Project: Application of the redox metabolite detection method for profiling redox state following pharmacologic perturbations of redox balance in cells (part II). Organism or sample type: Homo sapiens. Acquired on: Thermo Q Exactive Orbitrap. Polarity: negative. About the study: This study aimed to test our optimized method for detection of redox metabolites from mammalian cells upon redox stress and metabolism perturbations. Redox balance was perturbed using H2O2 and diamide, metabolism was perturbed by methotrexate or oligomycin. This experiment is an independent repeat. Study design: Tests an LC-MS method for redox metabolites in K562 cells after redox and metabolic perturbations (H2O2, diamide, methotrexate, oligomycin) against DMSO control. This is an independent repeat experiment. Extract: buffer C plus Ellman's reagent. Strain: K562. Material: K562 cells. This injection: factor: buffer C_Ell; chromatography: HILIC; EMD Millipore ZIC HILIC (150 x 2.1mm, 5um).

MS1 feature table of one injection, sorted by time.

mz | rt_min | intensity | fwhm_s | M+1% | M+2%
115.076 | 0.23 | 3.7e5 | 10 | - | -
184.938 | 0.23 | 1.1e5 | 59 | - | -
137.941 | 0.28 | 8.9e5 | 13 | - | -
290.903 | 0.31 | 6.1e4 | 51 | - | -
81.046 | 0.33 | 6.7e5 | 15 | - | -
143.108 | 0.33 | 6.5e5 | 19 | - | -
115.076 | 0.46 | 3.6e5 | 8 | - | -
135.971 | 0.46 | 3.0e5 | 81 | - | -
123.902 | 0.48 | 9.8e4 | 29 | - | -
137.941 | 0.53 | 6.8e5 | 8 | - | -
81.046 | 0.58 | 6.9e5 | 8 | - | -
122.968 | 0.58 | 3.2e5 | 68 | - | -
128.035 | 0.61 | 5.0e5 | 18 | - | -
114.936 | 0.61 | 7.6e4 | 36 | - | -
91.022 | 0.63 | 9.3e5 | 12 | - | -
143.108 | 0.66 | 6.5e5 | 11 | - | -
224.931 | 0.71 | 6.8e4 | 26 | - | -
81.046 | 0.78 | 6.9e5 | 5 | - | -
128.035 | 0.78 | 5.2e5 | 9 | - | -
115.076 | 0.78 | 3.8e5 | 18 | - | -
117.929 | 0.78 | 3.0e5 | 11 | - | -
76.970 | 0.86 | 1.5e5 | 78 | - | -
91.022 | 0.88 | 9.6e5 | 15 | - | -
115.076 | 0.88 | 3.8e5 | 6 | - | -
138.911 | 0.88 | 2.8e5 | 9 | - | -
128.035 | 0.91 | 4.5e5 | 6 | - | -
146.966 | 0.91 | 3.8e5 | 57 | - | -
272.883 | 0.91 | 8.9e4 | 14 | - | -
109.942 | 0.91 | 5.8e4 | 36 | - | -
117.929 | 0.93 | 8.5e5 | 29 | 7 | -
81.046 | 0.93 | 6.7e5 | 9 | - | -
216.854 | 0.93 | 3.3e5 | 6 | - | -
114.934 | 0.93 | 3.0e5 | 38 | - | -
178.903 | 0.93 | 2.4e5 | 46 | - | -
136.892 | 0.93 | 2.2e5 | 10 | - | -
165.935 | 0.93 | 2.1e5 | 7 | - | -
86.000 | 0.93 | 1.9e5 | 16 | - | -
118.927 | 0.93 | 1.8e5 | 37 | - | -
256.846 | 0.93 | 1.8e5 | 4 | - | -
139.938 | 0.93 | 1.6e5 | 70 | - | -
110.000 | 0.93 | 1.5e5 | 16 | - | -
201.906 | 0.93 | 1.5e5 | 26 | - | -
133.945 | 0.93 | 1.4e5 | 18 | - | -
161.914 | 0.93 | 1.2e5 | 7 | - | -
83.025 | 0.93 | 1.2e5 | 31 | - | -
156.921 | 0.93 | 1.0e5 | 37 | - | -
316.891 | 0.93 | 9.8e4 | 39 | - | -
131.037 | 0.93 | 8.5e4 | 7 | - | -
217.854 | 0.93 | 7.8e4 | 4 | - | -
99.926 | 0.93 | 7.5e4 | 48 | - | -
238.913 | 0.93 | 6.3e4 | 4 | - | -
107.036 | 0.93 | 6.2e4 | 13 | - | -
125.929 | 0.93 | 6.1e4 | 4 | - | -
151.026 | 0.93 | 6.0e4 | 15 | - | -
294.831 | 0.93 | 5.9e4 | 3 | - | -
122.036 | 0.93 | 5.9e4 | 33 | - | -
194.906 | 0.96 | 7.3e5 | 46 | - | -
134.895 | 0.96 | 6.2e5 | 10 | - | -
143.108 | 0.98 | 6.7e5 | 41 | - | -
128.035 | 0.98 | 4.7e5 | 7 | - | -
195.906 | 0.98 | 1.0e5 | 48 | - | -
130.931 | 0.98 | 8.6e4 | 95 | - | -
115.076 | 1.01 | 3.6e5 | 14 | - | -
73.029 | 1.01 | 2.7e5 | 32 | - | -
81.046 | 1.11 | 7.2e5 | 7 | - | -
244.875 | 1.11 | 1.4e5 | 44 | - | -
81.046 | 1.19 | 7.1e5 | 9 | - | -
284.868 | 1.19 | 6.7e4 | 44 | - | -
128.035 | 1.33 | 4.9e5 | 22 | - | -
100.986 | 1.37 | 3.9e5 | 41 | - | -
91.022 | 1.41 | 7.2e5 | 9 | - | -
81.046 | 1.48 | 7.3e5 | 13 | - | -
400.869 | 1.51 | 5.8e4 | 29 | - | -
463.266 | 1.59 | 1.2e5 | 5 | 44 | -
416.762 | 1.59 | 7.6e4 | 9 | 83 | -
465.305 | 1.61 | 2.7e5 | 9 | 32 | -
392.762 | 1.61 | 7.9e4 | 8 | - | -
883.540 | 1.62 | 9.3e5 | 9 | 47 | -
885.555 | 1.62 | 8.0e5 | 11 | 44 | -
819.523 | 1.62 | 7.3e5 | 9 | 46 | -
861.556 | 1.62 | 7.2e5 | 13 | 61 | -
835.538 | 1.62 | 7.1e5 | 11 | 82 | -
834.531 | 1.62 | 6.6e5 | 11 | - | -
760.520 | 1.62 | 6.0e5 | 13 | - | -
764.525 | 1.62 | 5.2e5 | 9 | 59 | -
745.507 | 1.62 | 4.9e5 | 9 | - | -
945.361 | 1.62 | 4.5e5 | 9 | - | -
833.523 | 1.62 | 4.4e5 | 11 | - | -
887.570 | 1.62 | 4.1e5 | 11 | - | -
786.534 | 1.62 | 3.7e5 | 11 | 51 | -
720.501 | 1.62 | 3.4e5 | 13 | 59 | -
961.338 | 1.62 | 2.5e5 | 11 | - | -
771.524 | 1.62 | 2.5e5 | 9 | - | -
911.570 | 1.62 | 2.5e5 | 9 | - | -
719.491 | 1.62 | 2.4e5 | 9 | - | -
909.555 | 1.62 | 2.4e5 | 9 | - | -
889.585 | 1.62 | 2.2e5 | 9 | - | -
789.554 | 1.62 | 2.0e5 | 9 | - | -
859.540 | 1.62 | 1.6e5 | 9 | - | -
449.250 | 1.62 | 1.4e5 | 5 | 61 | -
473.284 | 1.62 | 1.3e5 | 6 | - | -
393.770 | 1.62 | 1.2e5 | 6 | 38 | -
800.556 | 1.62 | 1.1e5 | 9 | - | -
379.754 | 1.62 | 9.7e4 | 6 | 33 | -
472.347 | 1.62 | 6.4e4 | 6 | - | -
647.250 | 1.62 | 6.2e4 | 6 | 36 | -
393.375 | 1.62 | 5.8e4 | 6 | - | -
287.143 | 1.64 | 3.4e5 | 15 | 46 | -
684.267 | 1.64 | 1.2e5 | 5 | - | -
489.278 | 1.64 | 9.3e4 | 6 | - | -
363.328 | 1.64 | 7.3e4 | 6 | - | -
697.295 | 1.64 | 7.2e4 | 6 | - | -
339.201 | 1.66 | 1.0e6 | 11 | 20 | -
868.576 | 1.66 | 8.9e5 | 13 | 52 | -
842.562 | 1.66 | 8.8e5 | 19 | 57 | -
722.517 | 1.66 | 7.9e5 | 17 | 29 | -
534.489 | 1.66 | 7.1e5 | 7 | 44 | -
746.516 | 1.66 | 6.5e5 | 15 | - | -
866.562 | 1.66 | 6.4e5 | 13 | 61 | -
128.035 | 1.66 | 5.7e5 | 58 | - | -
894.591 | 1.66 | 5.3e5 | 11 | - | -
762.514 | 1.66 | 4.1e5 | 11 | 47 | -
743.546 | 1.66 | 3.9e5 | 21 | - | -
892.576 | 1.66 | 3.8e5 | 9 | 52 | -
365.343 | 1.66 | 3.8e5 | 10 | 17 | -
671.468 | 1.66 | 2.7e5 | 19 | - | -
337.206 | 1.66 | 2.4e5 | 7 | - | -
841.548 | 1.66 | 2.3e5 | 9 | - | -
280.135 | 1.66 | 2.3e5 | 9 | 39 | -
772.532 | 1.66 | 2.2e5 | 11 | - | -
896.606 | 1.66 | 1.9e5 | 9 | - | -
272.119 | 1.66 | 1.7e5 | 8 | 45 | -
644.601 | 1.66 | 1.5e5 | 11 | - | -
805.585 | 1.66 | 1.5e5 | 9 | - | -
337.312 | 1.66 | 1.5e5 | 9 | - | -
381.232 | 1.66 | 1.4e5 | 6 | - | -
441.254 | 1.66 | 1.3e5 | 5 | - | -
410.002 | 1.66 | 1.1e5 | 9 | - | -
367.359 | 1.66 | 9.8e4 | 7 | - | -
698.517 | 1.66 | 9.5e4 | 10 | - | -
429.375 | 1.66 | 9.2e4 | 5 | - | -
321.211 | 1.66 | 8.5e4 | 8 | - | -
618.585 | 1.66 | 7.8e4 | 6 | - | -
698.489 | 1.66 | 7.4e4 | 6 | - | -
327.291 | 1.66 | 7.0e4 | 5 | - | -
391.359 | 1.66 | 6.8e4 | 6 | - | -
467.306 | 1.66 | 6.0e4 | 4 | - | -
452.194 | 1.66 | 6.0e4 | 4 | - | -
480.225 | 1.66 | 5.9e4 | 6 | - | -
419.258 | 1.66 | 5.8e4 | 9 | - | -
536.505 | 1.68 | 7.6e5 | 10 | 40 | 8
353.201 | 1.68 | 3.0e5 | 12 | 26 | -
688.497 | 1.68 | 2.5e5 | 20 | - | -
309.280 | 1.68 | 2.4e5 | 10 | 35 | -
313.079 | 1.68 | 2.3e5 | 11 | - | -
465.290 | 1.68 | 1.1e5 | 8 | 38 | -
508.474 | 1.68 | 1.0e5 | 6 | - | -
697.486 | 1.68 | 9.1e4 | 9 | - | -
425.258 | 1.68 | 8.2e4 | 9 | - | -
240.059 | 1.68 | 6.4e4 | 6 | - | -
646.617 | 1.68 | 5.9e4 | 6 | - | -
844.577 | 1.69 | 7.7e5 | 19 | 45 | -
716.527 | 1.69 | 5.7e5 | 45 | - | -
778.565 | 1.69 | 3.5e5 | 11 | - | -
259.111 | 1.69 | 3.1e5 | 8 | - | -
388.254 | 1.69 | 3.0e5 | 10 | 26 | -
388.156 | 1.69 | 3.0e5 | 13 | 23 | -
274.124 | 1.69 | 3.0e5 | 6 | - | -
223.028 | 1.69 | 2.9e5 | 22 | - | -
438.991 | 1.69 | 2.8e5 | 9 | - | -
700.533 | 1.69 | 2.7e5 | 13 | - | -
327.233 | 1.69 | 2.6e5 | 9 | 30 | -
112.052 | 1.69 | 2.0e5 | 57 | - | -
266.119 | 1.69 | 1.6e5 | 8 | - | -
94.068 | 1.69 | 1.6e5 | 9 | - | -
698.562 | 1.69 | 1.3e5 | 11 | 53 | -
311.296 | 1.69 | 1.2e5 | 9 | - | -
94.067 | 1.69 | 1.2e5 | 9 | - | -
645.605 | 1.69 | 1.2e5 | 8 | - | -
329.249 | 1.69 | 1.1e5 | 6 | - | -
307.264 | 1.69 | 1.1e5 | 6 | - | -
672.500 | 1.69 | 1.0e5 | 8 | - | -
646.456 | 1.69 | 9.7e4 | 8 | - | -
483.274 | 1.69 | 8.4e4 | 4 | - | -
257.990 | 1.69 | 8.2e4 | 4 | - | -
298.247 | 1.69 | 6.4e4 | 8 | - | -
309.174 | 1.71 | 6.7e5 | 9 | 21 | -
689.479 | 1.71 | 1.7e5 | 6 | 53 | -
742.543 | 1.73 | 8.8e5 | 28 | - | -
806.596 | 1.73 | 8.2e5 | 41 | - | -
297.153 | 1.73 | 6.3e5 | 11 | 25 | -
714.511 | 1.73 | 6.0e5 | 11 | - | -
299.259 | 1.73 | 5.1e5 | 12 | - | -
717.531 | 1.73 | 4.6e5 | 15 | - | -
804.581 | 1.73 | 4.3e5 | 21 | - | -
89.024 | 1.73 | 3.6e5 | 170 | - | -
91.178 | 1.73 | 3.4e5 | 15 | - | -
91.176 | 1.73 | 2.9e5 | 11 | - | -
397.227 | 1.73 | 2.2e5 | 8 | - | -
343.171 | 1.73 | 2.2e5 | 6 | - | -
88.063 | 1.73 | 2.1e5 | 19 | - | -
303.233 | 1.73 | 1.9e5 | 5 | - | -
91.288 | 1.73 | 1.6e5 | 9 | - | -
279.233 | 1.75 | 3.8e5 | 15 | - | -
369.981 | 1.75 | 1.9e5 | 7 | - | -
253.217 | 1.77 | 7.7e5 | 14 | - | -
276.987 | 1.77 | 6.0e5 | 12 | - | -
761.551 | 1.77 | 5.7e5 | 17 | - | -
269.249 | 1.77 | 5.1e5 | 11 | - | -
305.019 | 1.77 | 4.9e5 | 7 | - | -
297.244 | 1.77 | 4.7e5 | 11 | - | -
481.038 | 1.77 | 3.9e5 | 6 | - | -
265.029 | 1.77 | 3.7e5 | 7 | - | -
874.624 | 1.77 | 3.7e5 | 13 | - | -
522.284 | 1.77 | 3.6e5 | 14 | - | -
426.987 | 1.77 | 3.5e5 | 8 | - | -
73.030 | 1.77 | 3.4e5 | 125 | - | -
522.921 | 1.77 | 3.3e5 | 10 | - | -
394.007 | 1.77 | 2.9e5 | 5 | - | -
485.992 | 1.77 | 2.6e5 | 6 | - | -
105.751 | 1.77 | 2.6e5 | 8 | - | -
267.233 | 1.77 | 2.4e5 | 9 | - | -
509.289 | 1.77 | 2.2e5 | 14 | - | -
244.998 | 1.77 | 2.1e5 | 8 | - | -
289.024 | 1.77 | 1.9e5 | 8 | - | -
91.289 | 1.77 | 1.9e5 | 19 | - | -
616.474 | 1.77 | 1.9e5 | 31 | - | -
672.471 | 1.77 | 1.8e5 | 14 | - | -
337.013 | 1.77 | 1.7e5 | 4 | - | -
391.025 | 1.78 | 8.5e5 | 9 | - | -
290.991 | 1.78 | 5.2e5 | 10 | - | -
259.985 | 1.78 | 2.8e5 | 12 | - | -
407.166 | 1.78 | 6.8e4 | 9 | - | -
241.217 | 1.80 | 1.0e6 | 11 | - | -
180.013 | 1.80 | 8.3e5 | 11 | - | -
423.027 | 1.80 | 7.9e5 | 8 | - | -
275.980 | 1.80 | 6.9e5 | 11 | - | -
239.060 | 1.80 | 5.6e5 | 17 | - | -
699.500 | 1.80 | 4.6e5 | 20 | - | -
224.002 | 1.80 | 4.2e5 | 9 | - | -
423.021 | 1.80 | 4.0e5 | 5 | - | -
673.485 | 1.80 | 3.4e5 | 26 | 64 | -
599.321 | 1.80 | 3.2e5 | 4 | - | -
508.906 | 1.80 | 3.0e5 | 5 | - | -
151.981 | 1.80 | 2.9e5 | 13 | - | -
293.645 | 1.80 | 2.8e5 | 7 | - | -
645.453 | 1.80 | 2.0e5 | 26 | - | -
420.034 | 1.80 | 1.9e5 | 6 | - | -
323.081 | 1.80 | 1.9e5 | 12 | - | -
225.186 | 1.80 | 1.7e5 | 6 | - | -
239.129 | 1.80 | 1.5e5 | 4 | - | -
416.948 | 1.80 | 1.5e5 | 6 | - | -
274.000 | 1.82 | 8.0e5 | 11 | - | -
440.953 | 1.82 | 7.8e5 | 8 | - | -
260.992 | 1.82 | 7.3e5 | 13 | 21 | -
334.994 | 1.82 | 6.9e5 | 11 | - | -
291.125 | 1.82 | 5.7e5 | 13 | 42 | -
426.999 | 1.82 | 2.1e5 | 13 | - | -
471.977 | 1.82 | 1.1e5 | 8 | - | -
598.310 | 1.82 | 6.1e4 | 8 | - | -
91.022 | 1.84 | 9.8e5 | 19 | - | -
818.973 | 1.84 | 8.1e5 | 11 | - | -
138.020 | 1.84 | 4.6e5 | 15 | - | -
271.228 | 1.84 | 4.4e5 | 13 | - | -
306.999 | 1.84 | 3.5e5 | 10 | - | -
435.252 | 1.84 | 3.5e5 | 16 | - | -
524.300 | 1.84 | 2.5e5 | 11 | - | -
294.180 | 1.84 | 2.2e5 | 6 | - | -
135.030 | 1.84 | 2.1e5 | 8 | - | -
417.337 | 1.84 | 1.9e5 | 6 | - | -
322.998 | 1.84 | 1.9e5 | 8 | - | -
353.975 | 1.84 | 1.8e5 | 13 | - | -
257.981 | 1.84 | 1.6e5 | 7 | - | -
479.298 | 1.84 | 1.6e5 | 13 | - | -
506.979 | 1.84 | 1.5e5 | 8 | - | -
377.009 | 1.84 | 1.4e5 | 8 | - | -
309.984 | 1.84 | 1.3e5 | 13 | - | -
254.221 | 1.84 | 1.2e5 | 15 | - | -
334.983 | 1.84 | 1.2e5 | 8 | - | -
584.359 | 1.85 | 7.5e5 | 15 | 40 | -
354.102 | 1.85 | 2.2e5 | 8 | - | -
610.376 | 1.85 | 6.9e4 | 6 | - | -
456.973 | 1.87 | 1.0e6 | 9 | - | -
778.566 | 1.87 | 4.2e5 | 13 | - | -
597.306 | 1.87 | 3.2e5 | 14 | - | -
807.600 | 1.87 | 2.8e5 | 43 | - | -
332.975 | 1.87 | 2.4e5 | 10 | - | -
272.124 | 1.87 | 2.2e5 | 9 | - | -
462.299 | 1.87 | 2.2e5 | 17 | - | -
269.212 | 1.87 | 1.6e5 | 11 | - | -
433.237 | 1.87 | 1.5e5 | 6 | - | -
277.145 | 1.87 | 1.4e5 | 16 | - | -
604.328 | 1.87 | 1.1e5 | 11 | - | -
279.629 | 1.87 | 9.4e4 | 6 | - | -
540.330 | 1.87 | 9.3e4 | 9 | - | -
568.364 | 1.87 | 9.3e4 | 6 | - | -
698.518 | 1.87 | 9.1e4 | 9 | - | -
393.770 | 1.87 | 9.0e4 | 6 | - | -
441.955 | 1.87 | 8.8e4 | 6 | - | -
351.128 | 1.87 | 8.2e4 | 4 | - | -
256.998 | 1.87 | 8.0e4 | 8 | - | -
436.284 | 1.89 | 5.5e5 | 19 | 34 | -
478.294 | 1.89 | 4.6e5 | 17 | - | -
452.279 | 1.89 | 3.6e5 | 16 | - | -
551.956 | 1.89 | 2.2e5 | 9 | - | -
457.237 | 1.89 | 1.5e5 | 9 | - | -
582.343 | 1.91 | 9.8e5 | 16 | 39 | -
349.978 | 1.91 | 6.7e5 | 9 | - | -
480.310 | 1.91 | 5.5e5 | 16 | 38 | -
258.008 | 1.91 | 4.9e5 | 6 | - | -
458.970 | 1.91 | 4.1e5 | 9 | - | -
639.901 | 1.91 | 3.5e5 | 11 | - | -
744.556 | 1.91 | 3.2e5 | 21 | - | -
365.118 | 1.91 | 2.8e5 | 6 | - | -
367.065 | 1.91 | 2.8e5 | 6 | - | -
91.177 | 1.91 | 2.7e5 | 26 | - | -
251.483 | 1.91 | 2.5e5 | 5 | - | -
554.312 | 1.91 | 2.3e5 | 15 | - | -
464.315 | 1.91 | 2.2e5 | 13 | - | -
483.170 | 1.91 | 1.9e5 | 8 | - | -
336.000 | 1.91 | 1.4e5 | 11 | - | -
580.327 | 1.91 | 1.1e5 | 4 | - | -
235.134 | 1.91 | 1.0e5 | 6 | - | -
672.500 | 1.91 | 8.8e4 | 28 | - | -
426.969 | 1.91 | 8.7e4 | 28 | - | -
494.326 | 1.91 | 6.8e4 | 6 | - | -
329.234 | 1.93 | 1.4e5 | 9 | - | -
185.155 | 1.94 | 8.4e5 | 9 | - | -
764.569 | 1.94 | 6.4e5 | 38 | - | -
320.102 | 1.94 | 3.1e5 | 13 | - | -
289.116 | 1.94 | 1.8e5 | 11 | - | -
332.984 | 1.94 | 1.6e5 | 8 | - | -
528.294 | 1.94 | 1.1e5 | 17 | - | -
272.039 | 1.94 | 8.8e4 | 5 | - | -
409.237 | 1.96 | 3.1e5 | 20 | 31 | -
376.974 | 1.96 | 2.1e5 | 8 | - | -
356.960 | 1.96 | 2.0e5 | 8 | - | -
689.177 | 1.98 | 5.5e5 | 8 | 45 | -
333.119 | 1.98 | 5.3e5 | 11 | - | -
354.962 | 1.98 | 3.5e5 | 9 | - | -
249.032 | 1.98 | 2.2e5 | 5 | - | -
542.347 | 1.98 | 2.1e5 | 13 | - | -
333.160 | 1.98 | 1.8e5 | 6 | - | -
333.059 | 1.98 | 1.8e5 | 9 | - | -
301.012 | 1.98 | 1.6e5 | 6 | - | -
433.049 | 2.00 | 9.3e4 | 8 | - | -
355.074 | 2.01 | 1.0e6 | 9 | 7 | -
333.593 | 2.01 | 6.7e5 | 6 | - | -
74.005 | 2.01 | 5.1e5 | 11 | - | -
83.274 | 2.01 | 4.6e5 | 8 | - | -
185.969 | 2.01 | 2.4e5 | 25 | - | -
266.989 | 2.01 | 2.1e5 | 6 | - | -
474.135 | 2.01 | 1.9e5 | 6 | - | -
340.203 | 2.01 | 1.9e5 | 4 | - | -
341.282 | 2.01 | 1.8e5 | 10 | - | -
389.028 | 2.01 | 1.6e5 | 8 | - | -
544.180 | 2.01 | 1.5e5 | 9 | - | -
396.088 | 2.03 | 4.2e5 | 10 | - | -
230.997 | 2.03 | 3.3e5 | 7 | - | -
530.070 | 2.03 | 1.9e5 | 9 | - | -
243.992 | 2.03 | 1.3e5 | 9 | - | -
137.941 | 2.05 | 3.5e5 | 112 | - | -
239.140 | 2.05 | 2.2e5 | 18 | - | -
351.034 | 2.05 | 2.1e5 | 7 | - | -
422.231 | 2.05 | 1.7e5 | 19 | - | -
332.928 | 2.05 | 1.6e5 | 10 | - | -
425.004 | 2.05 | 1.1e5 | 9 | - | -
347.035 | 2.05 | 1.0e5 | 4 | - | -
630.344 | 2.05 | 9.4e4 | 13 | - | -
295.228 | 2.05 | 9.3e4 | 5 | - | -
307.989 | 2.05 | 9.2e4 | 4 | - | -
344.027 | 2.07 | 1.9e5 | 5 | - | -
81.046 | 2.08 | 7.9e5 | 36 | - | -
641.214 | 2.08 | 6.9e5 | 7 | 28 | -
242.176 | 2.08 | 5.7e5 | 9 | - | -
229.135 | 2.08 | 3.4e5 | 6 | - | -
804.581 | 2.08 | 2.5e5 | 43 | - | -
91.178 | 2.08 | 2.1e5 | 34 | - | -
714.512 | 2.08 | 2.1e5 | 22 | - | -
430.145 | 2.08 | 2.0e5 | 10 | - | -
294.179 | 2.08 | 1.5e5 | 14 | - | -
870.591 | 2.08 | 1.4e5 | 17 | - | -
305.097 | 2.08 | 1.3e5 | 9 | - | -
226.181 | 2.08 | 9.7e4 | 7 | - | -
370.108 | 2.08 | 8.8e4 | 4 | - | -
315.081 | 2.08 | 8.1e4 | 7 | - | -
371.067 | 2.08 | 7.8e4 | 6 | - | -
228.205 | 2.08 | 7.7e4 | 6 | - | -
524.300 | 2.08 | 7.1e4 | 6 | - | -
233.093 | 2.08 | 6.4e4 | 4 | - | -
239.129 | 2.08 | 6.3e4 | 6 | - | -
395.067 | 2.08 | 6.1e4 | 9 | - | -
347.244 | 2.10 | 2.3e5 | 7 | 34 | -
259.948 | 2.10 | 6.0e4 | 9 | - | -
255.984 | 2.12 | 9.7e5 | 7 | 13 | 36
214.018 | 2.12 | 9.0e5 | 9 | - | -
197.996 | 2.12 | 6.5e5 | 6 | - | -
258.008 | 2.12 | 3.2e5 | 5 | - | -
393.982 | 2.12 | 3.1e5 | 7 | 21 | -
243.974 | 2.12 | 2.5e5 | 6 | - | -
